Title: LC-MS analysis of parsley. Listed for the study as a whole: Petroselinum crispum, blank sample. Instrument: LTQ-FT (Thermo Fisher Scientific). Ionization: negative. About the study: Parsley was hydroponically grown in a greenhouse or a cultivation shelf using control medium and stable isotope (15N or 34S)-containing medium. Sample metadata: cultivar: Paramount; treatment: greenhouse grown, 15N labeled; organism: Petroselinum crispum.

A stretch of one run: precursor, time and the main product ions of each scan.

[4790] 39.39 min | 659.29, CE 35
{"ions": [[417.24, 200], [442.98, 121], [446.73, 233], [479.12, 270], [483.39, 107], [497.10, 665], [569.18, 388], [571.20, 452], [597.16, 135], [599.23, 182], [613.19, 395], [615.17, 425], [623.28, 144], [641.25, 1000]]}

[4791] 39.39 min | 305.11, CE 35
{"ions": [[96.85, 1000], [261.13, 54]]}

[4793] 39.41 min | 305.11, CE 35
{"ions": [[96.83, 1000], [261.20, 53]]}

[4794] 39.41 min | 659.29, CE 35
{"ions": [[417.14, 163], [479.29, 321], [481.48, 115], [497.30, 779], [515.29, 160], [569.15, 427], [571.28, 873], [585.22, 171], [599.28, 173], [613.11, 573], [615.23, 571], [623.21, 350], [629.29, 124], [641.17, 1000]]}

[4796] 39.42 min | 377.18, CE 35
{"ions": [[215.28, 249], [279.23, 193], [303.40, 249], [316.04, 192], [320.24, 259], [330.49, 437], [332.21, 1000], [334.23, 311], [336.08, 127], [348.34, 385], [359.46, 108], [360.32, 201]]}

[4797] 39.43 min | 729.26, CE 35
{"ions": [[327.28, 119], [340.87, 162], [387.22, 82], [391.02, 86], [481.30, 705], [522.97, 81], [525.22, 92], [553.29, 372], [567.44, 177], [568.32, 303], [683.33, 120], [685.24, 567], [697.35, 123], [711.40, 1000]]}

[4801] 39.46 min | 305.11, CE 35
{"ions": [[96.82, 1000], [261.13, 63]]}

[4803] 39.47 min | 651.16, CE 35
{"ions": [[285.13, 251], [327.04, 74], [429.17, 36], [447.12, 1000], [489.08, 484], [591.19, 48]]}

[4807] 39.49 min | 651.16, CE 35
{"ions": [[285.07, 267], [327.18, 67], [429.15, 26], [447.12, 1000], [488.30, 61], [489.17, 464], [591.15, 47]]}

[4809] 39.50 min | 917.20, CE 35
{"ions": [[388.83, 229], [507.04, 211], [591.17, 211], [755.27, 384], [759.44, 176], [763.01, 412], [769.33, 229], [817.19, 1000], [829.48, 174], [863.35, 174], [873.43, 395], [886.38, 247], [895.49, 797], [899.15, 602]]}

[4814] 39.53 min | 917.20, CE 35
{"ions": [[514.05, 236], [553.42, 373], [593.18, 951], [604.96, 637], [695.49, 266], [716.46, 535], [739.40, 547], [741.63, 442], [755.32, 1000], [795.28, 796], [797.40, 280], [881.38, 220], [888.07, 239], [899.29, 219]]}

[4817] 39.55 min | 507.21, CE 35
{"ions": [[157.00, 29], [175.06, 114], [275.12, 22], [335.13, 477], [337.19, 22], [345.29, 23], [447.33, 107], [461.16, 1000], [471.24, 46], [489.33, 154]]}

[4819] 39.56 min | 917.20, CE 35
{"ions": [[411.72, 127], [493.39, 152], [497.32, 284], [523.36, 136], [573.47, 143], [591.35, 267], [633.14, 464], [707.02, 135], [741.59, 1000], [829.56, 188], [855.27, 512], [869.75, 154], [873.50, 128], [899.58, 401]]}

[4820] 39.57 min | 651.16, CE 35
{"ions": [[285.16, 302], [286.14, 131], [327.13, 78], [328.13, 41], [429.28, 26], [447.15, 1000], [448.15, 719], [489.13, 557], [490.12, 394], [591.16, 24], [592.21, 26]]}

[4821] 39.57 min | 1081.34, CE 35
{"ions": [[809.78, 361], [904.11, 1000], [971.36, 315]]}

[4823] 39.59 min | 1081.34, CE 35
{"ions": [[695.39, 1000], [791.38, 749], [958.93, 519]]}

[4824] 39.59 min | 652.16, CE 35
{"ions": [[285.07, 307], [286.05, 191], [315.15, 28], [327.11, 90], [328.17, 54], [429.13, 21], [447.15, 931], [448.16, 1000], [489.11, 536], [490.09, 466], [592.22, 38]]}

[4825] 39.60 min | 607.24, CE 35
{"ions": [[271.25, 205], [428.91, 68], [431.42, 67], [445.06, 64], [449.48, 111], [469.43, 105], [483.06, 104], [517.54, 115], [518.29, 64], [547.40, 95], [561.24, 129], [563.03, 523], [565.32, 160], [589.28, 1000]]}

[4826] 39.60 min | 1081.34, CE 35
{"ions": [[620.57, 732], [651.96, 596], [798.12, 722], [875.83, 1000], [906.68, 632], [992.39, 299], [994.29, 324], [1002.38, 629], [1052.19, 385]]}

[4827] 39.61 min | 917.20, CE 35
{"ions": [[358.17, 350], [418.22, 531], [694.20, 440], [738.13, 524], [740.53, 739], [741.31, 355], [742.66, 658], [764.42, 1000], [874.43, 683]]}

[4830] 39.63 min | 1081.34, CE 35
{"ions": [[797.58, 410], [951.42, 240], [991.47, 483], [1063.17, 1000]]}

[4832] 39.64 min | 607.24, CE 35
{"ions": [[269.01, 221], [270.13, 148], [431.34, 258], [475.12, 102], [485.16, 120], [487.18, 151], [501.44, 74], [519.36, 162], [547.36, 208], [560.90, 168], [562.53, 130], [563.34, 372], [565.30, 225], [589.24, 1000]]}

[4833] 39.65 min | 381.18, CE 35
{"ions": [[161.06, 114], [249.12, 1000]]}

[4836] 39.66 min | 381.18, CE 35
{"ions": [[161.06, 106], [232.99, 25], [249.13, 1000]]}

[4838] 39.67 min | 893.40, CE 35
{"ions": [[449.24, 743], [625.18, 411], [639.44, 397], [653.06, 402], [671.49, 995], [731.27, 897], [759.38, 613], [761.40, 487], [762.54, 777], [773.45, 613], [805.37, 747], [807.47, 856], [833.39, 1000], [849.32, 800]]}

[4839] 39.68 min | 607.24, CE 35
{"ions": [[269.13, 135], [270.06, 116], [271.04, 151], [397.03, 178], [431.46, 120], [485.21, 120], [489.43, 165], [547.28, 160], [548.02, 116], [561.28, 230], [563.14, 310], [565.40, 162], [571.34, 219], [589.22, 1000]]}

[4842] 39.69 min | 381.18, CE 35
{"ions": [[161.03, 112], [249.06, 1000]]}

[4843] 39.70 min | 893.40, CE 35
{"ions": [[391.16, 236], [463.55, 235], [559.34, 316], [671.34, 400], [717.32, 233], [731.08, 226], [745.61, 315], [769.21, 315], [779.41, 239], [807.41, 330], [849.26, 229], [863.36, 240], [871.25, 281], [875.37, 1000]]}

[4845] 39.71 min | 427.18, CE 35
{"ions": [[265.11, 244], [293.28, 71], [312.38, 80], [337.21, 66], [339.17, 48], [367.26, 259], [381.24, 1000], [400.25, 158], [409.11, 57]]}

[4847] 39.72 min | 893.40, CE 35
{"ions": [[353.01, 267], [507.23, 205], [521.47, 315], [703.27, 179], [711.46, 210], [731.30, 247], [771.51, 406], [807.25, 160], [833.16, 328], [840.46, 195], [847.18, 210], [849.19, 1000], [860.26, 307], [875.43, 573]]}

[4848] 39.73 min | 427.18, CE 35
{"ions": [[241.14, 710], [265.24, 154], [283.39, 109], [311.29, 109], [339.06, 80], [355.49, 172], [381.17, 1000], [382.99, 121]]}

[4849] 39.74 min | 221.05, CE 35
{"ions": [[120.97, 1000]]}

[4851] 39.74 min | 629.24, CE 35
{"ions": [[193.03, 80], [219.18, 33], [235.14, 97], [273.29, 524], [276.92, 76], [291.15, 1000], [337.15, 233], [355.01, 32], [413.32, 29], [443.21, 694], [457.17, 32], [497.41, 230], [585.05, 54], [611.41, 190]]}

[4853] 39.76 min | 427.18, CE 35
{"ions": [[179.10, 39], [190.87, 103], [218.17, 58], [223.15, 76], [265.13, 204], [293.50, 42], [323.01, 49], [325.20, 31], [338.51, 47], [355.35, 36], [381.35, 1000]]}

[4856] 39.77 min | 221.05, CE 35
{"ions": [[120.92, 1000]]}

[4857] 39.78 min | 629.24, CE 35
{"ions": [[193.01, 62], [235.22, 47], [273.24, 485], [277.11, 54], [291.31, 1000], [337.18, 304], [413.20, 41], [431.26, 54], [443.24, 576], [453.30, 32], [457.11, 84], [497.34, 304], [585.33, 33], [611.20, 292]]}

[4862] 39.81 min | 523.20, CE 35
{"ions": [[155.06, 23], [199.10, 64], [259.22, 79], [343.09, 22], [391.28, 79], [399.06, 323], [403.27, 169], [421.24, 65], [445.22, 40], [463.40, 196], [477.19, 1000], [481.29, 201], [487.21, 24], [505.32, 417]]}

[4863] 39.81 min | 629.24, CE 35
{"ions": [[193.16, 83], [217.05, 52], [235.20, 138], [273.21, 508], [277.17, 59], [291.20, 1000], [337.19, 299], [413.16, 97], [431.20, 167], [443.24, 667], [457.28, 461], [497.34, 338], [531.03, 59], [611.24, 291]]}

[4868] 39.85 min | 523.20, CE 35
{"ions": [[199.03, 97], [259.29, 107], [343.28, 56], [361.25, 71], [391.26, 100], [399.16, 337], [403.34, 324], [421.28, 77], [433.25, 54], [445.22, 60], [463.33, 203], [477.27, 1000], [481.41, 365], [505.26, 485]]}

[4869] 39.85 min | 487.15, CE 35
{"ions": [[161.08, 53], [174.98, 140], [269.15, 203], [365.17, 42], [369.13, 52], [381.32, 120], [383.23, 1000], [399.39, 45], [401.22, 146], [427.20, 357], [440.43, 51], [445.23, 47], [451.38, 50], [469.11, 536]]}

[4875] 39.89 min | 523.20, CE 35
{"ions": [[199.17, 45], [259.31, 68], [343.16, 25], [391.38, 67], [399.16, 156], [403.30, 185], [421.31, 42], [433.15, 37], [445.43, 52], [463.26, 166], [477.21, 1000], [479.15, 26], [481.40, 199], [505.32, 362]]}

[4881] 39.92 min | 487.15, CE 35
{"ions": [[157.07, 45], [175.03, 89], [269.21, 273], [365.14, 33], [369.24, 54], [381.18, 82], [383.20, 1000], [399.30, 30], [401.24, 199], [427.30, 361], [441.12, 79], [445.25, 69], [451.23, 77], [469.24, 538]]}

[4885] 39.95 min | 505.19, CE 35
{"ions": [[157.08, 211], [173.06, 174], [175.07, 446], [192.99, 320], [235.14, 228], [329.17, 151], [337.14, 145], [343.10, 171], [445.19, 754], [458.60, 229], [459.22, 1000], [469.24, 225], [486.67, 201], [487.32, 884]]}

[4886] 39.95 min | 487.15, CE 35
{"ions": [[157.09, 67], [174.98, 110], [269.14, 188], [365.28, 57], [369.30, 72], [381.28, 120], [383.11, 1000], [399.17, 104], [401.18, 163], [427.13, 380], [441.29, 115], [445.26, 111], [451.25, 68], [469.23, 659]]}

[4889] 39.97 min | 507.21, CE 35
{"ions": [[156.95, 20], [173.06, 22], [175.04, 52], [447.20, 92], [461.19, 1000], [489.29, 171]]}

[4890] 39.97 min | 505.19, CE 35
{"ions": [[157.03, 127], [161.00, 153], [173.04, 176], [174.91, 237], [192.98, 99], [235.11, 123], [337.20, 147], [343.17, 183], [387.27, 250], [443.17, 90], [445.24, 732], [459.15, 768], [486.45, 169], [487.29, 1000]]}

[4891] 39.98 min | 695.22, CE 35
{"ions": [[279.17, 33], [294.22, 27], [297.08, 77], [309.07, 385], [312.13, 65], [324.17, 291], [327.19, 840], [337.17, 39], [339.20, 1000], [357.24, 32], [650.53, 42], [651.28, 143], [677.26, 33]]}

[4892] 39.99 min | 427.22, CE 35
{"ions": [[149.04, 215], [193.13, 77], [233.11, 52], [237.09, 399], [265.16, 71], [305.23, 52], [321.11, 66], [324.80, 69], [325.48, 115], [339.16, 97], [381.28, 1000], [382.34, 112], [383.33, 793], [409.33, 54]]}

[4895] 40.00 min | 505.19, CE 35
{"ions": [[156.95, 167], [173.14, 179], [174.86, 414], [190.93, 90], [193.09, 221], [235.17, 100], [275.06, 74], [329.10, 177], [387.38, 231], [443.17, 69], [445.29, 754], [469.23, 112], [486.31, 143], [487.30, 1000]]}

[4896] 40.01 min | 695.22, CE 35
{"ions": [[279.13, 30], [280.96, 26], [294.16, 37], [297.19, 54], [308.44, 36], [309.13, 390], [312.13, 93], [324.10, 250], [327.20, 899], [337.11, 34], [339.15, 1000], [357.23, 28], [651.12, 190], [677.23, 28]]}

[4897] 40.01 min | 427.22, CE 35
{"ions": [[149.06, 117], [192.82, 133], [237.13, 417], [241.18, 50], [277.09, 50], [281.16, 72], [293.28, 35], [321.19, 36], [325.19, 250], [339.29, 189], [365.19, 53], [381.34, 1000], [383.12, 761], [383.75, 47]]}

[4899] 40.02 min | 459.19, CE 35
{"ions": [[165.17, 58], [327.21, 1000]]}

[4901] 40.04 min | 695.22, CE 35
{"ions": [[279.29, 24], [294.19, 38], [297.19, 60], [309.20, 391], [312.11, 68], [324.21, 270], [327.24, 883], [337.13, 31], [339.26, 1000], [357.22, 25], [650.31, 21], [651.16, 118], [677.33, 26]]}

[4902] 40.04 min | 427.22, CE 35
{"ions": [[149.10, 435], [193.04, 72], [222.94, 120], [237.27, 433], [241.00, 49], [280.99, 82], [295.25, 79], [321.28, 109], [325.13, 191], [339.20, 258], [365.31, 145], [381.23, 816], [383.34, 1000], [409.33, 154]]}

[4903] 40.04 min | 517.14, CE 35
{"ions": [[167.13, 302], [171.15, 124], [189.09, 915], [193.00, 363], [205.11, 224], [211.08, 1000], [223.08, 246], [249.10, 969], [257.09, 169], [267.02, 173], [283.14, 547], [417.27, 109], [473.35, 141], [498.97, 280]]}

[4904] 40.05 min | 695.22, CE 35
{"ions": [[279.20, 35], [297.16, 68], [308.43, 40], [309.22, 366], [310.17, 55], [312.11, 83], [324.16, 276], [325.29, 53], [327.14, 862], [328.17, 147], [337.18, 41], [339.17, 1000], [340.14, 146], [357.17, 42]]}

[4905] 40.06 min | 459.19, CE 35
{"ions": [[165.10, 54], [327.22, 1000]]}

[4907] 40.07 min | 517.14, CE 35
{"ions": [[166.94, 211], [170.91, 120], [189.15, 940], [193.01, 223], [205.06, 234], [210.97, 1000], [223.09, 246], [249.11, 889], [267.14, 147], [283.11, 427], [355.07, 105], [417.29, 107], [473.08, 128], [499.18, 158]]}

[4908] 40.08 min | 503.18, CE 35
{"ions": [[157.11, 80], [160.99, 47], [174.92, 96], [195.17, 43], [299.13, 61], [311.12, 38], [327.23, 215], [385.36, 54], [399.13, 287], [417.26, 179], [443.25, 244], [457.23, 306], [459.27, 295], [485.20, 1000]]}

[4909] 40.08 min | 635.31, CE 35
{"ions": [[353.06, 54], [431.15, 42], [437.31, 41], [459.32, 336], [473.20, 310], [503.07, 34], [513.32, 48], [515.30, 81], [545.32, 59], [575.26, 102], [587.12, 127], [589.25, 1000], [591.13, 83], [617.24, 282]]}

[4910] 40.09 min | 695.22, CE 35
{"ions": [[279.21, 41], [294.17, 39], [297.17, 66], [309.12, 352], [310.11, 56], [312.20, 76], [324.15, 261], [325.19, 53], [327.17, 841], [328.28, 125], [337.15, 39], [339.11, 1000], [340.13, 163], [357.12, 35]]}

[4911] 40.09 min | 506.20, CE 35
{"ions": [[156.98, 113], [173.09, 218], [173.94, 124], [175.02, 378], [191.03, 124], [235.12, 152], [387.32, 288], [388.37, 262], [445.15, 561], [446.22, 999], [469.38, 114], [470.23, 113], [487.30, 476], [488.30, 1000]]}

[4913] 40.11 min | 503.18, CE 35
{"ions": [[157.06, 69], [161.08, 83], [175.06, 124], [195.11, 32], [261.14, 38], [310.13, 53], [327.21, 326], [337.19, 79], [399.25, 271], [417.23, 185], [443.13, 237], [457.09, 38], [459.24, 176], [485.23, 1000]]}

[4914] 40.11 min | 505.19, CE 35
{"ions": [[156.86, 287], [173.08, 302], [174.02, 139], [175.04, 741], [191.05, 202], [193.05, 159], [337.26, 138], [387.22, 146], [444.50, 130], [445.23, 1000], [446.18, 813], [469.09, 138], [487.25, 948], [488.19, 636]]}

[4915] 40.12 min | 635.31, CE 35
{"ions": [[353.15, 168], [383.23, 78], [459.22, 388], [473.08, 445], [503.15, 113], [515.36, 97], [543.16, 86], [557.17, 58], [575.32, 188], [587.10, 167], [589.22, 1000], [591.16, 90], [616.57, 88], [617.36, 266]]}

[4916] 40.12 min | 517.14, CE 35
{"ions": [[167.10, 185], [171.09, 171], [189.17, 880], [193.10, 232], [205.06, 121], [211.06, 1000], [223.06, 209], [249.06, 766], [267.00, 117], [283.07, 432], [355.16, 86], [417.09, 82], [473.28, 113], [499.23, 231]]}

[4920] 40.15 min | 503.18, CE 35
{"ions": [[156.95, 101], [160.97, 36], [173.08, 56], [175.04, 125], [309.09, 33], [327.36, 291], [385.07, 34], [399.15, 292], [417.13, 273], [443.21, 354], [457.27, 57], [459.11, 341], [467.24, 71], [485.20, 1000]]}

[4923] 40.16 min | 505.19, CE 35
{"ions": [[157.03, 265], [160.98, 114], [173.06, 276], [174.99, 582], [176.05, 170], [191.01, 135], [193.13, 144], [387.21, 226], [388.27, 215], [425.30, 113], [445.24, 738], [446.21, 915], [487.12, 666], [488.28, 1000]]}

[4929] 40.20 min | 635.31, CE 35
{"ions": [[353.21, 535], [413.26, 288], [459.19, 472], [473.25, 1000], [503.18, 448], [513.07, 260], [515.16, 385], [543.31, 774], [575.24, 573], [587.08, 280], [589.27, 977], [591.24, 445], [599.33, 277], [617.26, 702]]}

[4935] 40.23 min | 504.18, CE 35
{"ions": [[156.87, 152], [160.96, 96], [175.07, 145], [299.05, 334], [327.16, 258], [328.25, 233], [386.05, 111], [400.24, 185], [418.32, 162], [443.15, 150], [444.17, 261], [460.14, 169], [485.15, 293], [486.22, 1000]]}

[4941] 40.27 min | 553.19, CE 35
{"ions": [[327.16, 120], [375.04, 1000], [389.16, 35], [390.17, 42], [391.29, 33], [414.23, 31]]}

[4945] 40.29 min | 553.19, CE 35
{"ions": [[327.12, 163], [375.06, 1000], [389.13, 28], [390.21, 30], [391.20, 37], [414.21, 26], [463.27, 23]]}

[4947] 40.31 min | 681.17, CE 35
{"ions": [[300.24, 28], [315.08, 351], [357.16, 39], [477.09, 513], [504.34, 99], [505.40, 312], [519.19, 1000], [523.48, 44], [561.10, 81], [621.25, 34], [636.21, 77], [637.23, 80], [662.35, 43], [663.46, 129]]}

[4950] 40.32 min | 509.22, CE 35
{"ions": [[174.90, 60], [333.42, 61], [334.29, 140], [348.15, 211], [404.48, 48], [430.26, 36], [449.65, 31], [450.32, 162], [464.27, 1000], [474.20, 50], [479.52, 33], [480.25, 31], [491.55, 162], [492.31, 342]]}

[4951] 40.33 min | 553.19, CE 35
{"ions": [[327.21, 173], [375.02, 1000], [390.22, 56], [507.17, 21]]}

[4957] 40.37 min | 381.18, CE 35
{"ions": [[160.98, 102], [177.06, 336], [233.13, 26], [249.09, 1000]]}

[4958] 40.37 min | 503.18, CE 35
{"ions": [[172.91, 103], [175.05, 121], [193.08, 99], [235.03, 88], [373.27, 123], [399.23, 87], [400.15, 265], [401.18, 166], [418.10, 86], [445.30, 479], [459.32, 105], [474.25, 94], [486.25, 896], [487.31, 1000]]}

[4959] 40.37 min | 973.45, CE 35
{"ions": [[507.43, 351], [569.22, 398], [666.99, 611], [811.10, 449], [815.47, 188], [869.41, 472], [913.11, 205], [929.17, 1000], [931.26, 303], [943.31, 884]]}

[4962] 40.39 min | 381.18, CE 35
{"ions": [[161.05, 101], [177.08, 196], [249.11, 1000]]}

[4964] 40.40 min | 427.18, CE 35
{"ions": [[148.98, 86], [162.94, 105], [201.94, 109], [202.98, 55], [250.34, 33], [263.12, 116], [283.01, 86], [289.08, 44], [349.28, 40], [381.27, 1000], [397.17, 120], [407.17, 97], [408.39, 49], [409.38, 97]]}

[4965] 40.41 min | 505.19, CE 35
{"ions": [[175.06, 92], [193.08, 54], [235.13, 49], [337.16, 56], [373.24, 63], [400.23, 219], [401.20, 226], [445.26, 230], [459.17, 95], [474.19, 77], [475.19, 76], [485.52, 77], [486.18, 577], [487.20, 1000]]}

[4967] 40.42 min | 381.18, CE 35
{"ions": [[161.05, 102], [177.00, 169], [218.20, 25], [233.06, 25], [249.08, 1000]]}

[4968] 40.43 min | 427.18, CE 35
{"ions": [[247.09, 84], [305.28, 99], [312.31, 41], [381.21, 1000], [383.01, 25], [384.02, 91], [399.19, 64], [409.03, 58], [410.43, 35], [412.20, 51], [412.82, 149]]}

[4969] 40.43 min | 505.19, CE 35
{"ions": [[175.04, 67], [234.98, 68], [325.21, 50], [399.11, 96], [400.17, 173], [401.22, 295], [417.92, 42], [419.16, 55], [445.30, 236], [459.13, 100], [474.11, 56], [475.38, 95], [486.18, 228], [487.27, 1000]]}

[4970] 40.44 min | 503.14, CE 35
{"ions": [[399.17, 482], [417.23, 88], [473.17, 153], [485.18, 1000]]}

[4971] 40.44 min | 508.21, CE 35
{"ions": [[160.89, 57], [175.11, 83], [328.19, 87], [329.73, 53], [332.04, 69], [333.32, 63], [336.25, 58], [346.27, 210], [448.29, 191], [462.20, 1000], [471.41, 62], [472.37, 82], [489.53, 217], [490.28, 369]]}

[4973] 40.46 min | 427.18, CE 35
{"ions": [[185.33, 38], [202.06, 44], [248.90, 49], [278.10, 124], [289.15, 54], [301.26, 124], [353.21, 133], [367.35, 76], [378.95, 41], [381.23, 1000], [384.29, 85], [385.64, 44], [408.21, 114], [410.88, 137]]}

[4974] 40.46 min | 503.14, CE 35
{"ions": [[399.18, 538], [417.15, 92], [473.17, 156], [485.20, 1000]]}

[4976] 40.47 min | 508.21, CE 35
{"ions": [[174.98, 44], [327.17, 33], [332.42, 42], [335.07, 62], [336.11, 54], [346.12, 195], [376.05, 39], [390.21, 33], [428.34, 31], [447.13, 70], [448.26, 150], [461.29, 76], [462.37, 1000], [490.06, 449]]}

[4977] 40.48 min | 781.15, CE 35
{"ions": [[489.11, 106], [531.21, 66], [619.25, 27], [693.17, 1000], [736.26, 22], [736.91, 62], [737.56, 31], [763.37, 22]]}

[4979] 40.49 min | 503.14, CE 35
{"ions": [[399.14, 493], [417.25, 86], [473.18, 150], [485.16, 1000]]}
